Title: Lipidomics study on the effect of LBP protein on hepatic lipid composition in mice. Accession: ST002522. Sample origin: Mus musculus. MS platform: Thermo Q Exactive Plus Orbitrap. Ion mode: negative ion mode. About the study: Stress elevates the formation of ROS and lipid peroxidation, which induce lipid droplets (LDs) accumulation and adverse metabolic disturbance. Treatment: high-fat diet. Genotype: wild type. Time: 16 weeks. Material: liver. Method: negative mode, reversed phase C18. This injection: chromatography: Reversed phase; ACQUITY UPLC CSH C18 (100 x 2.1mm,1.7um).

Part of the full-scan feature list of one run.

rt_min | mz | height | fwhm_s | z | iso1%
14.55 | 406.878 | 4.5e4 | 88 | - | -
14.57 | 646.853 | 1.2e5 | 107 | - | -
14.57 | 444.888 | 1.0e5 | 89 | - | -
14.57 | 640.837 | 9.6e4 | 107 | - | -
14.57 | 714.840 | 9.4e4 | 85 | - | -
14.66 | 730.818 | 4.9e4 | 128 | - | -
14.69 | 764.539 | 2.4e5 | 6 | 1 | 50
14.69 | 682.632 | 1.1e5 | 6 | - | -
14.69 | 537.897 | 6.0e4 | 106 | - | -
14.69 | 526.851 | 4.9e4 | 17 | - | -
14.69 | 379.919 | 4.0e4 | 70 | - | -
14.71 | 469.910 | 9.0e4 | 107 | - | -
14.71 | 802.554 | 7.1e4 | 6 | - | -
14.71 | 232.913 | 5.1e4 | 169 | - | -
14.71 | 425.862 | 5.0e4 | 85 | - | -
14.71 | 772.799 | 4.2e4 | 19 | - | -
14.73 | 579.238 | 4.7e4 | 33 | - | -
14.78 | 776.812 | 5.5e4 | 84 | - | -
14.80 | 762.619 | 1.1e5 | 6 | - | -
14.80 | 398.852 | 8.3e4 | 110 | - | -
14.80 | 215.065 | 6.4e4 | 89 | - | -
14.80 | 537.094 | 4.4e4 | 167 | - | -
14.80 | 392.835 | 4.4e4 | 60 | - | -
14.80 | 323.907 | 3.9e4 | 70 | - | -
14.83 | 578.866 | 1.8e5 | 107 | - | -
14.83 | 707.609 | 1.2e5 | 6 | - | -
14.83 | 568.837 | 8.2e4 | 47 | - | -
14.83 | 300.900 | 7.7e4 | 177 | - | -
14.83 | 466.839 | 6.7e4 | 71 | - | -
14.83 | 639.853 | 5.3e4 | 45 | - | -
14.83 | 794.550 | 4.0e4 | 7 | - | -
14.85 | 734.825 | 7.4e4 | 102 | - | -
14.85 | 267.122 | 4.2e4 | 17 | - | -
14.85 | 436.892 | 3.9e4 | 110 | - | -
14.87 | 401.923 | 8.2e4 | 108 | - | -
14.87 | 636.824 | 6.9e4 | 47 | - | -
14.87 | 570.834 | 5.5e4 | 103 | - | -
14.87 | 838.574 | 4.0e4 | 6 | - | -
14.90 | 333.936 | 7.8e4 | 110 | - | -
14.90 | 301.541 | 6.9e4 | 15 | - | -
14.92 | 214.992 | 6.0e4 | 82 | - | -
14.94 | 336.892 | 4.0e4 | 57 | - | -
14.94 | 352.910 | 4.0e4 | 58 | - | -
14.96 | 411.878 | 6.4e4 | 44 | - | -
14.98 | 503.878 | 1.1e5 | 214 | - | -
14.98 | 330.865 | 6.3e4 | 38 | - | -
14.98 | 472.914 | 5.7e4 | 110 | - | -
15.01 | 512.875 | 9.3e4 | 111 | - | -
15.01 | 656.810 | 6.7e4 | 100 | - | -
15.01 | 476.794 | 4.7e4 | 92 | - | -
15.01 | 493.850 | 4.5e4 | 63 | - | -
15.01 | 214.988 | 4.2e4 | 11 | - | -
15.03 | 520.833 | 1.0e5 | 138 | - | -
15.03 | 844.799 | 4.0e4 | 16 | - | -
15.05 | 1445.938 | 5.9e4 | 12 | - | -
15.08 | 790.554 | 2.5e5 | 6 | - | -
15.10 | 696.648 | 1.9e5 | 6 | - | -
15.10 | 1495.955 | 1.0e5 | 8 | 1 | 101
15.10 | 686.619 | 9.2e4 | 6 | - | -
15.10 | 587.236 | 4.5e4 | 22 | - | -
15.12 | 386.857 | 6.8e4 | 113 | - | -
15.12 | 438.871 | 5.3e4 | 78 | - | -
15.12 | 511.850 | 5.2e4 | 38 | - | -
15.12 | 434.859 | 4.5e4 | 110 | - | -
15.15 | 740.673 | 4.7e4 | 5 | - | -
15.15 | 650.793 | 4.0e4 | 14 | - | -
15.17 | 822.579 | 6.8e4 | 7 | - | -
15.19 | 790.554 | 3.5e5 | 7 | 1 | 39
15.19 | 708.648 | 1.7e5 | 8 | 1 | 39
15.19 | 698.618 | 9.5e4 | 7 | - | -
15.19 | 500.850 | 7.7e4 | 103 | - | -
15.19 | 215.068 | 4.3e4 | 18 | - | -
15.21 | 214.952 | 5.2e4 | 47 | - | -
15.21 | 704.811 | 4.3e4 | 74 | - | -
15.21 | 575.861 | 4.1e4 | 45 | - | -
15.24 | 366.872 | 4.0e4 | 87 | - | -
15.26 | 1092.299 | 4.8e4 | 22 | - | -
15.28 | 534.826 | 5.8e4 | 111 | - | -
15.30 | 253.143 | 4.0e4 | 192 | - | -
15.33 | 1443.923 | 1.8e5 | 7 | 1 | 57
15.33 | 1511.910 | 5.4e4 | 8 | - | -
15.37 | 214.949 | 5.8e4 | 15 | - | -
15.37 | 273.133 | 4.3e4 | 55 | - | -
15.39 | 446.637 | 3.4e5 | 7 | - | -
15.39 | 252.776 | 3.2e5 | 7 | - | -
15.39 | 264.765 | 3.0e5 | 5 | - | -
15.39 | 448.636 | 2.3e5 | 7 | - | -
15.39 | 254.773 | 1.8e5 | 7 | - | -
15.39 | 1605.914 | 1.7e5 | 8 | 1 | 95
15.39 | 1527.894 | 1.1e5 | 7 | 1 | 79
15.39 | 266.762 | 1.0e5 | 7 | - | -
15.39 | 491.356 | 9.7e4 | 19 | 1 | 41
15.39 | 877.658 | 8.8e4 | 10 | - | -
15.39 | 390.868 | 8.3e4 | 18 | - | -
15.39 | 1547.876 | 8.1e4 | 7 | 1 | 104
15.39 | 1531.905 | 6.7e4 | 6 | 1 | 129
15.39 | 361.989 | 6.5e4 | 6 | - | -
15.39 | 469.018 | 6.4e4 | 15 | - | -
15.39 | 390.904 | 5.9e4 | 11 | - | -
15.39 | 362.240 | 5.9e4 | 7 | - | -
